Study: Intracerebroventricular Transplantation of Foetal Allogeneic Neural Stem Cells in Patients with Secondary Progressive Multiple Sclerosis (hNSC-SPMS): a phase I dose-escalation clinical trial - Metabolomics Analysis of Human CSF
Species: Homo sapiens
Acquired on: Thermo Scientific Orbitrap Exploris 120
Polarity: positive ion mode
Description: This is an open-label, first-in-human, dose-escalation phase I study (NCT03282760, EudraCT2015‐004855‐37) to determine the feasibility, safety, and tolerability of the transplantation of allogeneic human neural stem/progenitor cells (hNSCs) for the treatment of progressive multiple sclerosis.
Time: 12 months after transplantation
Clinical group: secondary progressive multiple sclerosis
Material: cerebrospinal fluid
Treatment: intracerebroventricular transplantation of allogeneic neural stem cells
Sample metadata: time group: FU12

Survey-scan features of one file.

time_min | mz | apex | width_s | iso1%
3.78 | 420.8852 | 3.1e5 | 1 | -
3.78 | 790.5730 | 2.7e5 | 2 | 69
3.78 | 918.5419 | 2.5e5 | 2 | 39
3.78 | 135.0030 | 2.4e5 | 4 | -
3.78 | 352.8976 | 2.2e5 | 1 | -
3.78 | 83.0604 | 2.2e5 | 2 | -
3.78 | 819.5759 | 2.1e5 | 2 | 86
3.78 | 488.8726 | 1.9e5 | 1 | -
3.78 | 828.5611 | 1.5e5 | 2 | 89
3.78 | 411.0939 | 1.3e5 | 3 | -
3.78 | 692.8352 | 1.2e5 | 1 | -
3.78 | 841.5682 | 1.1e5 | 2 | 69
3.78 | 768.5534 | 1.1e5 | 2 | 60
3.78 | 856.5835 | 1.1e5 | 2 | -
3.78 | 930.5415 | 1.0e5 | 2 | -
3.78 | 807.6346 | 1.0e5 | 2 | -
3.78 | 815.0473 | 9.2e4 | 2 | -
3.78 | 895.5409 | 9.1e4 | 1 | 70
3.78 | 876.0632 | 9.0e4 | 2 | -
3.78 | 367.2455 | 8.7e4 | 2 | -
3.78 | 952.0294 | 7.9e4 | 2 | -
3.78 | 307.1880 | 7.7e4 | 3 | -
3.78 | 911.6766 | 7.7e4 | 1 | -
3.78 | 840.5614 | 7.6e4 | 2 | 86
3.78 | 365.2988 | 7.3e4 | 2 | -
3.78 | 541.1214 | 7.3e4 | 2 | -
3.78 | 321.2400 | 6.9e4 | 3 | -
3.78 | 965.0379 | 6.2e4 | 2 | -
3.78 | 786.0637 | 5.8e4 | 3 | -
3.78 | 909.0498 | 5.6e4 | 1 | -
3.79 | 838.8388 | 7.8e5 | 1 | -
3.79 | 874.5552 | 6.0e5 | 2 | 55
3.79 | 521.1185 | 4.9e5 | 3 | 40
3.79 | 608.8772 | 4.7e5 | 2 | -
3.79 | 540.8898 | 4.7e5 | 2 | -
3.79 | 472.9021 | 4.5e5 | 2 | -
3.79 | 102.1279 | 4.2e5 | 7 | -
3.79 | 816.5885 | 3.6e5 | 2 | 48
3.79 | 916.5268 | 3.1e5 | 2 | 63
3.79 | 693.1177 | 2.4e5 | 2 | 67
3.79 | 900.5715 | 2.3e5 | 2 | 56
3.79 | 84.0809 | 1.8e5 | 1 | -
3.79 | 725.5576 | 1.6e5 | 2 | -
3.79 | 833.6515 | 1.6e5 | 2 | 62
3.79 | 556.8600 | 1.5e5 | 1 | -
3.79 | 805.5574 | 1.4e5 | 2 | 58
3.79 | 788.5568 | 1.4e5 | 2 | -
3.79 | 942.5427 | 1.4e5 | 2 | 73
3.79 | 218.9197 | 1.3e5 | 1 | -
3.79 | 88.1122 | 1.1e5 | 3 | -
3.79 | 835.6678 | 1.0e5 | 2 | -
3.79 | 882.5332 | 9.3e4 | 1 | 110
3.79 | 353.2663 | 8.2e4 | 2 | -
3.79 | 828.0548 | 7.7e4 | 2 | -
3.79 | 291.1931 | 6.8e4 | 3 | -
3.79 | 917.0289 | 6.1e4 | 2 | -
3.79 | 384.3250 | 5.7e4 | 2 | -
3.79 | 768.5911 | 4.7e5 | 4 | 47
3.79 | 794.6058 | 4.7e5 | 4 | 48
3.79 | 754.5363 | 2.9e5 | 2 | 58
3.79 | 830.5681 | 2.9e5 | 2 | 65
3.79 | 766.5747 | 2.6e5 | 2 | -
3.79 | 688.1622 | 2.6e5 | 2 | -
3.79 | 751.5733 | 2.2e5 | 2 | -
3.79 | 689.1620 | 1.9e5 | 1 | 48
3.79 | 811.6694 | 1.7e5 | 2 | 75
3.79 | 792.5909 | 1.7e5 | 2 | -
3.79 | 314.2772 | 1.4e5 | 1 | -
3.79 | 742.5751 | 1.4e5 | 1 | -
3.79 | 361.2223 | 1.4e5 | 2 | -
3.79 | 253.2162 | 1.4e5 | 1 | -
3.79 | 799.5771 | 1.3e5 | 2 | -
3.79 | 813.6856 | 1.1e5 | 2 | -
3.79 | 343.2115 | 1.1e5 | 1 | -
3.79 | 281.2476 | 9.5e4 | 1 | -
3.79 | 645.1874 | 8.1e4 | 1 | -
3.79 | 649.1247 | 2.7e5 | 1 | -
3.79 | 731.6075 | 2.1e5 | 2 | -
3.79 | 297.2425 | 1.3e5 | 1 | -
3.79 | 480.1574 | 1.3e5 | 3 | -
3.80 | 105.9537 | 7.3e5 | 1 | -
3.80 | 145.9793 | 4.5e5 | 2 | -
3.80 | 206.0184 | 3.1e5 | 2 | -
3.80 | 734.5698 | 1.9e5 | 4 | -
3.80 | 433.8193 | 7.4e5 | 1 | -
3.80 | 119.0292 | 7.1e5 | 1 | -
3.80 | 131.0347 | 6.1e5 | 1 | -
3.80 | 125.5357 | 5.9e5 | 2 | -
3.80 | 291.8847 | 5.3e5 | 1 | -
3.80 | 505.7291 | 5.0e5 | 2 | 95
3.80 | 364.7978 | 5.0e5 | 1 | -
3.80 | 94.5457 | 4.1e5 | 2 | -
3.80 | 442.2213 | 3.8e5 | 2 | 56
3.80 | 95.0440 | 3.7e5 | 2 | -
3.80 | 96.9609 | 3.6e5 | 2 | -
3.80 | 366.7985 | 2.8e5 | 1 | -
3.81 | 302.9162 | 8.2e5 | 2 | -
3.81 | 433.7727 | 8.1e5 | 3 | 60
3.81 | 183.9823 | 7.8e5 | 2 | -
3.81 | 114.9643 | 7.8e5 | 4 | -
3.81 | 786.5367 | 7.6e5 | 2 | 60
3.81 | 200.9957 | 7.6e5 | 2 | -
3.81 | 107.0200 | 7.5e5 | 3 | -
3.81 | 629.1956 | 7.5e5 | 10 | -
3.81 | 405.8243 | 7.4e5 | 1 | -
3.81 | 411.7586 | 7.3e5 | 3 | 56
3.81 | 119.5280 | 6.9e5 | 1 | -
3.81 | 500.2265 | 6.5e5 | 1 | -
3.81 | 271.9165 | 6.4e5 | 2 | -
3.81 | 420.2900 | 6.3e5 | 3 | -
3.81 | 169.9773 | 5.9e5 | 2 | -
3.81 | 226.0122 | 5.9e5 | 2 | -
3.81 | 117.5302 | 5.9e5 | 4 | -
3.81 | 332.9114 | 5.6e5 | 1 | -
3.81 | 478.7156 | 5.3e5 | 2 | 46
3.81 | 335.1670 | 5.2e5 | 2 | -
3.81 | 145.9545 | 5.2e5 | 2 | -
3.81 | 406.2744 | 5.1e5 | 3 | -
3.81 | 859.4994 | 5.0e5 | 2 | 75
3.81 | 300.9208 | 4.8e5 | 1 | -
3.81 | 418.7583 | 4.8e5 | 3 | 85
3.81 | 142.9912 | 4.8e5 | 2 | -
3.81 | 413.2669 | 4.4e5 | 2 | -
3.81 | 410.7506 | 4.1e5 | 2 | -
3.81 | 254.6453 | 4.0e5 | 1 | -
3.81 | 122.9639 | 4.0e5 | 2 | -
3.81 | 157.9885 | 3.9e5 | 3 | -
3.81 | 185.9970 | 3.8e5 | 2 | -
3.81 | 100.9320 | 3.5e5 | 1 | -
3.81 | 566.6738 | 3.3e5 | 3 | -
3.81 | 413.7558 | 3.2e5 | 4 | -
3.81 | 785.5307 | 3.1e5 | 2 | 95
3.81 | 201.9909 | 3.1e5 | 6 | -
3.81 | 128.9509 | 3.1e5 | 2 | -
3.81 | 425.7744 | 3.0e5 | 2 | -
3.81 | 631.1936 | 3.0e5 | 2 | -
3.81 | 113.5184 | 3.0e5 | 3 | -
3.81 | 163.4910 | 2.7e5 | 2 | -
3.81 | 107.5175 | 2.6e5 | 3 | -
3.81 | 222.0325 | 2.6e5 | 2 | -
3.81 | 154.4857 | 2.4e5 | 2 | -
3.81 | 504.3456 | 2.4e5 | 3 | -
3.81 | 117.0276 | 2.3e5 | 3 | -
3.81 | 177.9813 | 2.3e5 | 2 | -
3.81 | 390.7731 | 2.3e5 | 3 | -
3.81 | 338.3420 | 1.6e5 | 2 | -
3.81 | 188.0004 | 7.7e5 | 4 | -
3.81 | 184.0015 | 7.5e5 | 2 | -
3.81 | 172.0055 | 7.4e5 | 6 | -
3.81 | 101.5090 | 6.4e5 | 3 | -
3.81 | 112.5183 | 6.2e5 | 4 | -
3.81 | 73.5318 | 6.0e5 | 2 | -
3.81 | 333.0475 | 5.7e5 | 4 | 58
3.81 | 428.7708 | 5.4e5 | 3 | -
3.81 | 858.4944 | 5.4e5 | 2 | -
3.81 | 155.9874 | 4.9e5 | 5 | -
3.81 | 167.9864 | 4.9e5 | 3 | -
3.81 | 158.9861 | 4.3e5 | 6 | -
3.81 | 160.9698 | 4.3e5 | 1 | -
3.81 | 479.3333 | 4.1e5 | 2 | -
3.81 | 161.9951 | 4.1e5 | 1 | -
3.81 | 434.8077 | 3.9e5 | 2 | -
3.81 | 431.7657 | 3.8e5 | 2 | -
3.81 | 259.0286 | 3.7e5 | 2 | -
3.81 | 143.9810 | 3.6e5 | 2 | -
3.81 | 208.0153 | 3.5e5 | 1 | -
3.81 | 197.0008 | 3.5e5 | 2 | -
3.81 | 798.5383 | 3.2e5 | 3 | 70
3.81 | 812.5526 | 3.2e5 | 2 | 80
3.81 | 129.9790 | 3.1e5 | 4 | -
3.81 | 557.3305 | 2.9e5 | 1 | -
3.81 | 133.0329 | 2.9e5 | 2 | -
3.81 | 445.7712 | 2.8e5 | 2 | -
3.81 | 249.5929 | 2.3e5 | 2 | -
3.81 | 504.7217 | 2.3e5 | 2 | -
3.81 | 78.9990 | 2.2e5 | 3 | -
3.81 | 143.9968 | 2.0e5 | 2 | -
3.81 | 885.5152 | 1.9e5 | 1 | -
3.81 | 77.5005 | 1.5e5 | 2 | -
3.81 | 703.2148 | 1.5e5 | 3 | -
3.82 | 478.3298 | 7.8e5 | 3 | -
3.82 | 399.7639 | 7.2e5 | 3 | 64
3.82 | 336.9098 | 6.2e5 | 2 | -
3.82 | 122.5473 | 5.9e5 | 3 | -
3.82 | 407.2583 | 5.9e5 | 2 | -
3.82 | 799.5438 | 5.1e5 | 2 | 110
3.82 | 520.1391 | 4.9e5 | 22 | -
3.82 | 129.5357 | 4.7e5 | 3 | -
3.82 | 102.5357 | 4.5e5 | 3 | -
3.82 | 119.5230 | 4.3e5 | 6 | -
3.82 | 108.0151 | 4.2e5 | 2 | -
3.82 | 108.5176 | 3.9e5 | 2 | -
3.82 | 175.4918 | 3.5e5 | 2 | -
3.82 | 117.9596 | 3.2e5 | 14 | -
3.82 | 300.0550 | 3.0e5 | 3 | -
3.82 | 130.0349 | 2.9e5 | 4 | -
3.82 | 239.2370 | 2.8e5 | 6 | -
3.82 | 299.8789 | 2.7e5 | 2 | -
3.82 | 67.9959 | 2.6e5 | 4 | -
3.82 | 169.0060 | 2.4e5 | 4 | -
